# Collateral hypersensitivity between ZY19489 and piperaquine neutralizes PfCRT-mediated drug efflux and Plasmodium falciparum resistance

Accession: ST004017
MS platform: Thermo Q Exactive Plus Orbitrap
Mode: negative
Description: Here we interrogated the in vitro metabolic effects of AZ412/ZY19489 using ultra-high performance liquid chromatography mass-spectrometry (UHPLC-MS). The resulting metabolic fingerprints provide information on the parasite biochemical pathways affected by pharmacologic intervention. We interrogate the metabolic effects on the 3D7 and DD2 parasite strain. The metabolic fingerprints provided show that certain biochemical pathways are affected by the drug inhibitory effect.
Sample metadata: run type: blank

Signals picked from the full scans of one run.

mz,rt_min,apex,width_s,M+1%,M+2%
335.165,17.97,6.0e4,5,-,-
287.166,17.97,5.9e4,6,-,-
338.157,17.97,5.8e4,6,-,-
417.188,17.97,5.8e4,6,-,-
439.318,17.98,2.5e5,8,25,-
522.355,17.98,1.7e5,5,30,-
495.308,17.98,8.2e4,7,-,-
540.366,17.98,6.9e4,7,-,-
386.219,17.98,6.5e4,9,-,-
413.266,17.98,5.5e4,8,-,-
636.497,18.00,1.5e5,6,38,-
257.151,18.00,9.1e4,8,-,-
423.287,18.01,3.3e5,7,28,-
256.119,18.01,2.6e5,6,-,-
294.132,18.01,1.1e5,11,-,-
526.386,18.01,1.1e5,5,-,-
334.174,18.01,9.2e4,8,-,-
437.303,18.01,7.9e4,6,-,-
471.308,18.02,1.8e5,8,26,-
307.239,18.02,9.0e4,7,-,-
469.365,18.03,1.9e5,8,23,-
296.260,18.03,1.3e5,5,21,-
306.193,18.03,1.2e5,22,-,-
327.193,18.03,1.1e5,18,-,-
497.324,18.03,9.3e4,13,27,-
294.244,18.03,9.2e4,6,-,-
442.206,18.03,8.4e4,5,-,-
290.198,18.03,7.5e4,13,-,-
326.215,18.03,7.5e4,5,-,-
409.344,18.03,7.4e4,7,-,-
326.271,18.03,5.8e4,6,-,-
507.344,18.04,3.3e5,7,29,-
300.219,18.04,9.4e4,11,-,-
370.222,18.05,1.4e5,7,16,-
275.075,18.05,1.2e5,6,-,-
465.297,18.05,8.1e4,11,30,32
254.104,18.05,7.7e4,7,-,-
369.226,18.05,6.8e4,5,-,-
273.171,18.05,6.8e4,9,-,-
403.297,18.06,8.8e4,7,26,-
356.281,18.06,8.1e4,9,-,-
398.032,18.08,3.0e5,6,9,-
332.175,18.08,8.5e4,9,-,-
321.154,18.09,1.4e5,6,-,-
286.130,18.09,1.2e5,7,-,-
335.147,18.09,1.1e5,7,-,-
488.287,18.09,9.9e4,4,-,-
316.169,18.09,7.6e4,9,24,30
320.158,18.09,6.0e4,6,-,-
301.177,18.09,5.5e4,7,-,-
443.314,18.09,5.3e4,9,-,-
347.181,18.10,8.9e4,6,-,-
318.156,18.10,8.9e4,6,-,-
432.261,18.10,5.7e4,6,-,-
427.355,18.10,5.6e4,9,-,-
481.329,18.10,5.4e4,15,-,-
264.161,18.11,3.2e5,7,16,-
324.182,18.11,2.3e5,7,20,-
276.182,18.11,7.4e4,9,-,-
361.263,18.11,6.3e4,7,-,-
271.167,18.11,5.7e4,16,-,-
293.115,18.13,2.0e5,5,15,-
271.130,18.13,1.1e5,5,-,-
509.360,18.15,2.2e5,6,30,-
252.088,18.15,1.8e5,4,13,-
284.114,18.15,1.2e5,6,-,-
300.146,18.15,1.0e5,35,-,-
373.235,18.15,9.6e4,10,21,-
250.109,18.15,6.3e4,12,-,-
318.185,18.16,1.7e5,6,18,34
293.140,18.18,2.3e5,6,17,-
310.239,18.19,1.3e5,7,-,-
283.175,18.19,9.7e4,18,-,-
449.303,18.19,6.6e4,6,-,-
278.161,18.19,6.2e4,7,-,-
343.261,18.20,4.7e5,11,-,-
282.244,18.20,2.7e5,7,18,-
329.245,18.20,8.0e4,13,-,-
273.135,18.20,6.3e4,8,-,-
345.276,18.21,1.5e5,8,-,-
427.318,18.21,1.1e5,6,23,-
299.271,18.23,3.8e5,8,16,-
340.250,18.23,1.1e5,5,-,-
382.258,18.23,8.8e4,5,-,-
523.412,18.23,6.8e4,5,-,-
291.171,18.24,9.4e4,7,-,-
344.264,18.24,8.7e4,11,-,-
328.286,18.24,8.7e4,6,-,-
404.286,18.24,7.4e4,5,-,-
301.213,18.25,2.5e5,16,-,-
257.140,18.25,6.8e4,8,-,-
326.234,18.26,2.0e5,6,21,-
517.422,18.26,1.3e5,5,28,-
285.257,18.26,1.3e5,5,-,-
254.104,18.26,1.1e5,6,-,-
567.438,18.26,6.3e4,5,-,-
316.177,18.27,3.4e5,6,18,-
370.224,18.27,1.8e5,7,21,-
404.300,18.27,1.7e5,6,25,21
388.292,18.27,1.7e5,6,-,-
541.422,18.27,1.4e5,4,25,-
567.475,18.27,1.4e5,5,32,-
418.276,18.27,1.3e5,5,-,-
584.537,18.27,1.2e5,5,44,-
527.407,18.27,1.2e5,8,34,-
458.349,18.27,9.9e4,6,-,-
529.422,18.27,9.8e4,6,35,-
583.470,18.27,9.3e4,8,-,-
417.280,18.27,9.1e4,5,-,-
269.151,18.27,8.9e4,7,-,-
461.287,18.27,8.7e4,6,-,-
350.268,18.27,7.3e4,6,-,-
526.459,18.27,7.0e4,5,-,-
403.303,18.27,6.8e4,7,-,-
531.438,18.27,6.3e4,6,-,-
460.288,18.27,6.1e4,5,-,-
557.417,18.27,5.8e4,5,-,-
336.195,18.27,5.4e4,8,-,-
568.506,18.27,5.3e4,4,-,-
443.386,18.27,2.8e5,6,25,-
380.248,18.27,2.5e5,6,14,-
511.412,18.27,1.8e5,6,28,-
360.239,18.27,1.7e5,15,24,-
344.281,18.27,1.2e5,6,-,-
352.247,18.27,1.1e5,8,-,-
542.454,18.27,1.0e5,6,32,-
301.177,18.27,7.7e4,6,-,-
330.265,18.27,7.4e4,9,-,-
482.206,18.27,6.9e4,6,-,-
332.208,18.27,6.4e4,6,-,-
252.197,18.27,6.1e4,8,-,-
285.259,18.28,1.8e5,5,-,-
591.508,18.28,1.6e5,5,37,-
581.454,18.28,6.9e4,7,-,-
462.283,18.28,6.1e4,6,-,-
404.227,18.29,1.7e5,6,-,-
543.438,18.29,1.2e5,5,-,-
319.138,18.29,1.0e5,5,-,-
403.231,18.29,9.4e4,5,-,-
457.365,18.29,8.8e4,11,-,-
499.448,18.29,7.4e4,7,-,-
283.156,18.29,5.8e4,8,-,-
351.265,18.30,5.0e5,6,19,-
428.313,18.30,3.2e5,8,25,-
527.443,18.30,2.6e5,5,30,-
317.208,18.30,2.5e5,6,16,-
541.386,18.30,1.1e5,4,-,-
321.153,18.30,1.0e5,5,-,-
318.192,18.30,1.0e5,8,-,-
432.219,18.30,8.1e4,5,-,-
431.223,18.30,6.9e4,7,-,-
316.249,18.30,5.6e4,8,-,-
320.157,18.30,5.5e4,4,-,-
348.201,18.31,4.5e5,5,16,-
485.324,18.31,4.3e5,4,25,-
541.350,18.31,2.7e5,5,32,-
339.182,18.31,2.2e5,5,15,-
347.204,18.31,2.1e5,5,-,-
522.355,18.31,1.9e5,4,27,-
485.287,18.31,1.7e5,5,29,-
376.157,18.31,1.4e5,8,-,-
485.360,18.31,1.3e5,5,26,-
508.412,18.31,1.3e5,6,41,-
375.160,18.31,1.3e5,6,-,-
553.459,18.31,9.2e4,5,36,-
278.153,18.31,9.1e4,5,-,-
439.282,18.31,8.7e4,5,-,-
399.203,18.31,7.7e4,5,-,-
597.413,18.31,6.2e4,4,-,-
376.193,18.31,5.9e4,4,-,-
347.168,18.32,5.1e5,7,11,27
497.433,18.32,2.7e5,8,30,-
466.329,18.32,2.4e5,4,29,-
447.298,18.32,1.8e5,5,25,-
471.344,18.32,1.1e5,5,-,-
255.124,18.32,9.9e4,5,-,-
259.122,18.32,7.8e4,5,-,-
314.270,18.32,7.6e4,11,-,-
357.162,18.32,7.3e4,6,-,-
346.172,18.32,6.6e4,6,-,-
419.167,18.32,6.4e4,8,-,-
356.166,18.32,6.0e4,6,-,-
399.173,18.32,5.6e4,7,-,-
286.140,18.32,5.6e4,6,-,-
471.308,18.33,1.3e5,6,26,-
398.177,18.33,7.0e4,7,-,-
420.164,18.33,6.4e4,8,-,-
295.155,18.34,1.1e5,6,-,-
286.202,18.35,9.4e4,9,-,-
453.370,18.35,8.2e4,9,-,-
265.156,18.35,5.8e4,6,-,-
264.137,18.35,5.6e4,8,-,-
484.303,18.36,1.9e5,5,25,-
565.459,18.36,1.4e5,11,36,-
465.309,18.36,1.1e5,5,25,-
372.203,18.37,8.2e4,8,-,-
375.173,18.37,5.3e4,4,-,-
347.180,18.38,1.9e5,5,-,-
329.170,18.38,1.1e5,4,-,-
316.169,18.38,9.0e4,5,-,-
